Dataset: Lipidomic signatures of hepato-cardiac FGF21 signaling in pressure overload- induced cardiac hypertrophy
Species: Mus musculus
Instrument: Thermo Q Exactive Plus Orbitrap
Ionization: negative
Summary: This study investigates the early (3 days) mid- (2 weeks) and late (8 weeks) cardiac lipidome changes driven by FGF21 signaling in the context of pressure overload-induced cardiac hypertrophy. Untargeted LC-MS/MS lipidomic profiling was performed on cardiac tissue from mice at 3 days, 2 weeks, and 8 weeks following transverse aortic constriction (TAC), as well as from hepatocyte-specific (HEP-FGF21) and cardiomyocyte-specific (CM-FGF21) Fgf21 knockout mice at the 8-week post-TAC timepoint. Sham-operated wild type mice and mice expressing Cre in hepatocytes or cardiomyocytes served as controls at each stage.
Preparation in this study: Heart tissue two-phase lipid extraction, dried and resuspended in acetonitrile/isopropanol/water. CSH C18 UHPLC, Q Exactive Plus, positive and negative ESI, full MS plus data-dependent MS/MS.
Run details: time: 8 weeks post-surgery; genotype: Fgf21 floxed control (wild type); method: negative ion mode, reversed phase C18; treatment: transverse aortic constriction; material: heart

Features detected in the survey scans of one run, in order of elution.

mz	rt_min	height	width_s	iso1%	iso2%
291.0446	19.08	7.0e4	11	-	-
266.0242	19.08	6.3e4	7	-	-
233.9303	19.10	1.8e5	16	-	-
230.9313	19.11	1.6e5	14	-	-
368.9996	19.11	9.3e4	19	-	-
234.9292	19.13	2.0e5	12	-	-
156.9798	19.13	1.3e5	23	-	-
159.9776	19.13	8.6e4	23	-	-
546.1223	19.13	5.9e4	9	-	-
397.8895	19.14	8.9e4	13	-	-
221.8782	19.15	2.1e5	18	-	-
356.9148	19.15	8.2e4	18	-	-
221.9858	19.17	6.4e4	16	-	-
186.8870	19.19	3.7e5	11	-	-
219.8780	19.19	3.2e5	8	-	-
216.8789	19.19	2.6e5	13	-	-
340.9406	19.20	1.6e5	18	24	-
381.9448	19.20	7.2e4	14	-	-
219.8780	19.22	3.2e5	2	-	-
218.8772	19.24	1.9e5	33	-	-
312.8866	19.25	6.8e4	15	-	-
186.8870	19.27	3.5e5	3	-	-
222.8402	19.27	1.0e5	20	-	-
157.8841	19.28	2.6e5	41	-	-
243.9528	19.28	1.3e5	42	-	-
155.8857	19.30	3.4e5	4	-	-
186.8870	19.31	3.9e5	14	-	-
219.8779	19.32	3.1e5	4	-	-
224.8797	19.35	2.2e5	48	-	-
178.8576	19.37	6.5e4	5	-	-
178.8576	19.44	8.5e4	4	-	-
219.8780	19.48	3.0e5	7	-	-
183.8551	19.49	7.3e4	9	-	-
850.5612	19.51	1.1e5	3	-	-
158.8848	19.57	3.6e5	27	-	-
160.8858	19.57	1.7e5	3	-	-
172.0967	19.59	2.1e5	3	-	-
186.8870	19.61	3.5e5	10	-	-
178.8577	19.62	1.2e5	14	-	-
330.8575	19.67	2.2e5	27	-	-
218.8772	19.68	1.6e5	8	-	-
186.8870	19.73	3.3e5	3	-	-
210.8478	19.73	7.4e4	15	-	-
176.8583	19.73	7.0e4	9	-	-
218.8772	19.80	1.5e5	11	-	-
180.9724	19.81	9.5e4	23	-	-
186.8870	19.86	3.1e5	8	-	-
